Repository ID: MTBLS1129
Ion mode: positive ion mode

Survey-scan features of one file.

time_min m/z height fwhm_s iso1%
0.53 202.036 5.6e3 2 -
0.54 212.982 6.5e3 2 -
0.54 515.143 4.9e3 1 -
0.54 196.987 3.9e3 2 -
0.54 327.062 3.3e3 1 -
0.54 113.034 1.7e4 1 -
0.54 186.111 1.6e4 2 -
0.54 259.134 1.2e4 2 26
0.54 348.071 9.2e3 2 -
0.54 112.050 7.7e3 2 -
0.54 484.116 6.6e3 1 -
0.54 361.180 5.7e3 2 -
0.54 477.268 3.4e3 2 -
0.54 368.990 3.1e3 2 -
0.55 206.033 6.7e3 3 -
0.55 249.046 5.1e3 4 -
0.55 192.158 5.1e3 2 -
0.55 324.056 4.4e3 3 -
0.55 94.516 3.1e3 3 -
0.55 309.047 1.9e4 2 10
0.55 119.017 1.6e4 2 -
0.55 241.000 1.5e4 2 -
0.55 233.981 9.6e3 1 -
0.55 173.011 9.0e3 2 -
0.55 316.987 6.9e3 3 -
0.55 315.022 5.3e3 2 -
0.55 353.009 4.9e3 2 -
0.55 459.011 4.8e3 2 -
0.55 180.543 4.7e3 3 -
0.55 267.979 4.3e3 3 -
0.55 424.989 4.2e3 2 -
0.55 293.070 4.0e3 3 -
0.56 136.024 1.9e4 2 -
0.56 203.044 1.7e4 2 -
0.56 374.203 1.3e4 2 19
0.56 297.013 1.2e4 2 -
0.56 278.051 1.2e4 2 -
0.56 393.002 8.3e3 3 -
0.56 154.034 8.2e3 3 -
0.56 139.017 6.9e3 6 -
0.56 191.980 5.4e3 3 -
0.56 160.019 5.4e3 1 -
0.56 146.996 5.4e3 3 -
0.56 247.057 5.1e3 3 -
0.56 377.024 5.0e3 3 -
0.56 365.004 4.9e3 2 -
0.56 211.034 3.9e3 3 -
0.56 343.017 3.6e3 2 -
0.56 320.977 3.4e3 4 -
0.56 204.380 1.1e4 1 -
0.56 145.048 1.0e4 2 -
0.56 392.997 7.5e3 3 -
0.56 183.008 5.9e3 2 -
0.56 260.040 5.5e3 3 -
0.56 174.001 5.3e3 3 -
0.56 408.974 3.7e3 2 -
0.56 178.983 3.5e3 3 -
0.56 172.043 3.1e3 3 -
0.57 158.503 7.0e3 3 -
0.57 167.510 6.5e3 3 -
0.57 354.937 4.0e3 3 -
0.57 302.969 1.0e4 4 -
0.57 96.044 5.7e3 2 -
0.58 360.221 6.0e3 3 27
0.58 362.005 3.6e3 4 -
0.59 461.270 1.5e4 2 23
0.59 231.138 1.4e4 3 28
0.59 160.027 9.1e3 3 -
0.59 324.048 4.6e3 3 -
0.60 193.002 1.7e4 4 -
0.60 272.967 1.2e4 3 -
0.60 258.943 7.5e3 4 -
0.60 311.031 5.1e3 2 -
0.60 300.007 3.9e3 2 -
0.60 216.017 3.5e3 1 -
0.60 237.986 1.7e4 2 -
0.60 205.020 1.5e4 3 -
0.60 295.065 9.2e3 3 -
0.60 374.025 8.5e3 2 -
0.60 357.034 8.2e3 2 15
0.60 117.518 7.9e3 3 -
0.60 108.513 5.8e3 3 -
0.60 120.018 5.5e3 3 -
0.61 239.009 4.8e3 2 -
0.61 87.999 3.9e3 3 -
0.64 218.980 4.0e3 3 -
0.64 229.152 9.1e3 3 12
0.64 255.945 4.4e3 2 -
0.64 232.927 3.2e3 5 -
0.66 313.061 3.3e3 4 -
0.67 282.119 8.3e3 2 -
0.67 265.020 3.6e3 2 -
0.67 150.077 3.1e3 3 -
0.67 405.205 6.0e3 3 20
0.67 227.032 3.8e3 3 -
0.67 250.090 3.2e3 2 -
0.68 223.032 3.3e3 3 -
0.68 130.049 1.9e4 4 -
0.68 215.092 7.9e3 136 -
0.68 232.013 6.2e3 4 -
0.68 158.153 5.8e3 4 -
0.68 273.038 5.0e3 4 -
0.69 290.133 1.4e4 4 15
0.69 255.006 5.0e3 2 -
0.69 167.995 3.8e3 3 -
0.69 84.043 3.5e3 3 -
0.69 250.093 3.4e3 3 -
0.70 136.060 7.5e3 5 -
0.70 241.153 5.4e3 2 16
0.72 112.977 4.5e3 12 -
0.72 248.149 6.3e3 7 -
0.72 185.115 4.3e3 3 -
0.72 258.939 3.4e3 5 -
0.73 182.984 4.4e3 14 -
0.73 128.951 1.9e4 322 -
0.73 185.022 4.9e3 7 -
0.74 255.942 6.4e3 2 -
0.74 279.089 6.0e3 3 -
0.75 154.989 6.5e3 35 -
0.75 231.907 3.9e3 3 -
0.76 236.999 4.2e3 2 -
0.76 112.005 5.0e3 77 -
0.77 96.962 3.1e3 5 -
0.79 206.047 1.5e4 5 -
0.79 273.955 9.1e3 16 -
0.79 130.015 3.3e3 10 -
0.80 162.006 3.7e3 6 -
0.81 278.573 4.1e3 4 -
0.81 249.052 4.7e3 5 -
0.82 203.007 1.7e4 4 -
0.83 261.057 8.1e3 4 -
0.83 181.025 8.0e3 4 -
0.83 192.007 5.8e3 6 -
0.83 231.904 3.6e3 2 -
0.83 152.056 1.9e4 8 -
0.83 313.051 9.7e3 7 23
0.83 264.051 4.4e3 3 23
0.83 364.063 3.5e3 9 -
0.84 171.534 1.6e4 6 -
0.84 279.092 6.6e3 4 -
0.84 347.037 5.5e3 7 -
0.84 210.018 4.8e3 6 -
0.84 412.980 3.9e3 6 -
0.84 162.528 1.1e4 6 13
0.84 346.017 6.8e3 6 -
0.84 196.986 4.8e3 6 -
0.85 96.960 3.5e3 118 -
0.85 156.981 3.4e3 3 -
0.85 301.074 3.5e3 16 -
0.86 283.020 6.2e3 4 -
0.86 121.064 3.6e3 4 -
0.87 95.049 1.6e4 5 -
0.87 266.033 1.4e4 5 -
0.87 91.054 1.2e4 4 9
0.87 317.993 4.1e3 3 -
0.87 220.023 5.2e3 16 -
0.89 126.994 3.6e3 3 -
0.90 344.057 1.9e4 5 -
0.90 273.951 8.4e3 3 -
0.90 276.069 3.7e3 3 -
0.90 443.974 3.5e3 6 -
0.91 322.076 1.7e4 5 -
0.91 279.089 7.4e3 4 -
0.91 304.066 7.1e3 5 16
0.91 378.031 6.1e3 4 -
0.91 229.006 4.0e3 6 -
0.91 201.028 3.7e3 6 -
0.91 457.989 3.2e3 3 -
0.92 360.023 1.9e4 5 12
0.92 189.521 1.2e4 5 -
0.92 180.515 1.2e4 5 -
0.92 189.007 4.2e3 3 -
0.92 132.100 1.2e4 3 9
0.92 86.096 1.1e4 3 8
0.94 236.995 4.1e3 6 -
0.94 248.149 6.2e3 7 -
0.94 241.976 3.1e3 10 -
0.95 272.933 3.6e3 12 -
0.96 255.942 6.8e3 12 -
0.96 145.003 3.4e3 4 -
0.96 158.961 7.7e3 29 -
0.96 218.977 4.2e3 5 -
0.97 255.945 6.9e3 5 -
0.97 290.941 5.8e3 2 -
0.97 272.936 4.1e3 3 -
0.98 176.036 8.7e3 4 -
0.98 267.056 3.1e3 3 -
0.99 267.059 3.4e3 4 -
1.00 275.090 4.4e3 4 -
1.01 86.096 1.9e4 3 6
1.01 300.007 5.6e3 4 -
1.01 234.062 5.5e3 3 -
1.01 347.150 4.2e3 3 25
1.01 319.152 4.0e3 1 -
1.01 301.141 3.6e3 1 -
1.01 385.126 7.2e3 7 -
1.01 359.040 3.1e3 4 -
1.02 198.940 1.9e4 1 -
1.02 77.038 1.7e4 2 -
1.02 273.955 1.7e4 32 -
1.02 318.877 1.4e4 2 -
1.02 350.833 1.2e4 2 -
1.02 231.907 1.1e4 10 -
1.02 368.845 7.5e3 2 -
1.02 280.094 7.4e3 1 -
1.02 101.949 5.9e3 51 -
1.02 427.999 5.6e3 2 -
1.02 192.938 4.8e3 2 -
1.02 132.902 3.6e3 115 -
1.02 297.922 3.1e3 3 -
1.03 651.105 6.3e3 5 -
1.03 170.064 3.5e3 7 25
1.03 255.010 3.1e3 3 -
1.04 484.116 1.4e4 4 20
1.04 355.073 5.4e3 5 -
1.04 275.566 4.5e3 4 -
1.04 136.061 3.3e3 7 -
1.04 353.020 3.1e3 5 34
1.05 318.068 7.6e3 4 36
1.05 130.049 6.6e3 4 -
1.05 298.572 5.6e3 5 -
1.05 353.014 3.2e3 3 -
1.05 337.043 6.7e3 3 42
1.06 255.006 3.4e3 3 -
1.06 241.976 3.3e3 2 -
1.08 146.975 3.1e3 4 -
1.10 274.965 3.0e3 4 -
1.11 195.965 5.6e3 5 -
1.11 189.007 4.3e3 3 -
1.11 162.006 4.1e3 17 -
1.11 145.003 3.6e3 9 -
1.12 273.951 1.1e4 3 -
1.12 255.942 8.4e3 6 -
1.12 218.974 4.4e3 5 -
1.12 307.907 3.5e3 64 -
1.12 266.882 3.0e3 4 -
1.13 185.023 6.1e3 19 -
1.13 220.166 3.2e3 7 -
1.13 241.976 3.1e3 3 -
1.13 274.961 3.1e3 3 -
1.14 182.985 3.9e3 21 -
1.15 159.968 1.1e4 77 -
1.15 255.945 9.3e3 4 -
1.15 279.910 3.5e3 8 -
1.15 236.999 3.9e3 3 -
1.16 272.933 4.8e3 5 -
1.17 185.559 4.0e3 54 -
1.17 255.010 3.9e3 7 -
1.18 175.046 4.3e3 5 -
1.19 195.965 5.4e3 2 -
1.19 255.942 8.5e3 5 -
1.20 257.975 6.8e3 11 -
1.20 288.200 3.3e3 4 -
1.22 185.114 5.8e3 13 -
1.22 241.979 3.6e3 6 -
1.23 255.010 3.7e3 4 -
1.23 216.086 3.2e3 9 -
1.24 289.927 3.8e3 39 -
1.24 239.966 4.0e3 18 -
1.25 218.151 1.4e4 13 -
1.25 136.061 1.2e4 6 -
1.25 290.087 8.1e3 5 -
1.25 153.064 3.7e3 4 -
1.26 231.907 5.4e3 6 -
1.26 236.999 4.4e3 12 -
1.27 218.148 1.4e4 7 -
1.27 182.984 3.8e3 83 -
1.28 255.942 8.7e3 3 -
1.28 130.015 3.6e3 5 -
1.29 218.977 4.4e3 3 -
1.30 126.991 4.2e3 21 -
1.30 137.970 3.4e3 41 -
1.31 231.907 5.9e3 3 -
1.33 272.933 5.4e3 8 -
1.33 176.553 4.3e3 45 -
1.33 111.009 4.9e3 96 -
1.34 257.975 6.9e3 12 -
1.34 129.978 4.3e3 6 -
1.34 357.076 3.5e3 38 -
1.36 257.979 6.8e3 3 -
1.36 255.942 8.8e3 9 -
1.36 316.052 6.9e3 21 -
1.37 167.551 3.4e3 3 -
1.38 239.101 4.2e3 5 -
1.38 160.107 4.1e3 4 -
1.38 146.975 3.4e3 18 -
1.39 274.965 3.6e3 6 -
1.39 186.048 4.2e3 5 -
1.40 236.995 4.2e3 3 -
1.41 339.668 3.3e3 4 39
1.41 195.965 4.4e3 3 -
1.41 322.054 4.4e3 7 -
1.41 339.663 3.5e3 6 38
1.46 306.080 1.6e4 7 -
1.46 369.012 4.5e3 6 -
1.47 284.099 1.8e4 5 -
1.47 574.161 1.6e4 5 24
1.47 205.020 7.1e3 4 -
1.47 135.028 6.2e3 6 -
1.47 234.028 4.0e3 7 -
1.47 193.003 1.3e4 6 -
1.47 269.086 1.2e4 6 13
1.47 370.030 9.1e3 7 -
1.47 482.997 7.3e3 7 24
1.47 229.152 6.9e3 5 -
1.47 216.020 5.4e3 3 -
1.47 368.050 4.0e3 6 -
1.47 423.009 3.5e3 7 -
1.47 174.993 3.5e3 5 -
1.47 356.075 3.5e3 4 -
1.47 464.079 3.2e3 3 22
1.47 396.099 3.1e3 6 35
1.48 638.109 1.2e4 5 22
1.48 621.121 9.4e3 5 37
1.48 429.065 9.0e3 8 19
1.48 388.038 8.3e3 7 -
1.48 237.989 8.3e3 7 -
1.48 337.062 7.4e3 6 -
1.48 216.017 6.0e3 4 -
1.48 257.979 5.6e3 3 -
1.48 308.045 1.1e4 10 -
1.48 412.077 1.0e4 7 -
1.48 154.021 9.6e3 7 -
1.48 422.102 9.2e3 4 39
1.48 222.040 8.8e3 3 18
1.48 499.989 3.5e3 7 -
1.48 411.056 3.4e3 5 -
1.48 239.006 3.2e3 4 -
1.48 405.003 3.1e3 6 -
1.49 355.072 3.4e3 5 -
1.51 309.043 7.9e3 9 11
1.51 236.999 3.7e3 4 -
1.52 77.037 1.7e4 1 -
1.52 163.027 1.5e4 2 -
1.52 318.878 1.4e4 2 -
1.52 100.111 1.4e4 1 -
1.52 188.919 1.3e4 2 -
1.52 88.021 1.3e4 1 -
1.52 231.908 9.5e3 10 -
1.52 350.832 9.4e3 1 -
1.52 259.991 8.7e3 2 -
1.52 288.062 7.1e3 1 -
1.52 368.844 6.8e3 2 -
1.52 317.052 3.4e3 1 -
1.52 302.929 3.3e3 5 -
1.53 176.556 3.9e3 3 -
1.55 272.933 5.5e3 14 -
1.55 255.006 3.3e3 4 -
1.55 274.968 3.2e3 5 -
1.59 145.005 3.5e3 1 -
1.60 165.047 7.6e3 318 -
1.60 137.969 3.1e3 75 -
1.60 236.995 3.8e3 3 -
1.61 129.979 4.1e3 6 -
1.61 239.966 3.8e3 20 -
1.63 261.898 3.1e3 37 -
1.63 257.975 7.2e3 12 -
1.64 176.553 4.3e3 12 -
1.65 231.907 6.0e3 3 -
1.65 145.000 4.1e3 3 -
1.66 173.077 1.1e4 5 -
1.66 185.114 5.6e3 2 -
1.66 218.974 5.0e3 25 -
1.67 146.975 3.4e3 20 -
1.68 220.166 3.6e3 20 -
1.70 289.927 3.8e3 26 -
1.70 325.916 3.4e3 49 -
1.71 316.052 6.1e3 17 -
1.71 241.979 3.3e3 2 -
1.71 195.960 5.2e3 41 -
1.71 357.076 3.6e3 31 -
1.71 279.910 3.6e3 15 -
1.72 273.954 1.4e4 45 -
1.72 203.034 1.0e4 59 -
1.72 231.907 5.4e3 15 -
1.74 257.975 8.0e3 6 -
1.74 187.055 6.1e3 53 -
1.75 118.121 1.1e4 23 -
1.75 255.006 3.6e3 2 -
1.75 290.945 9.5e3 73 -
1.75 255.943 9.0e3 15 -
1.75 220.023 7.9e3 24 -
1.75 162.006 5.0e3 61 -
1.76 79.018 8.2e3 64 -
1.77 130.016 4.3e3 10 -
1.77 134.116 1.4e4 8 -
1.77 123.053 8.7e3 2 -
1.77 293.074 7.5e3 4 14
1.78 160.987 1.6e4 159 -
1.78 274.965 3.9e3 3 -
1.78 144.999 4.1e3 7 -
1.80 308.492 4.3e3 3 52
1.83 417.203 6.0e3 3 41
1.83 246.206 5.0e3 3 -
1.85 299.155 4.2e3 3 -
1.85 307.905 3.2e3 18 -
1.85 167.012 1.1e4 23 -
1.85 299.150 4.6e3 2 21
1.85 244.165 4.4e3 3 -
1.86 309.664 1.6e4 2 32
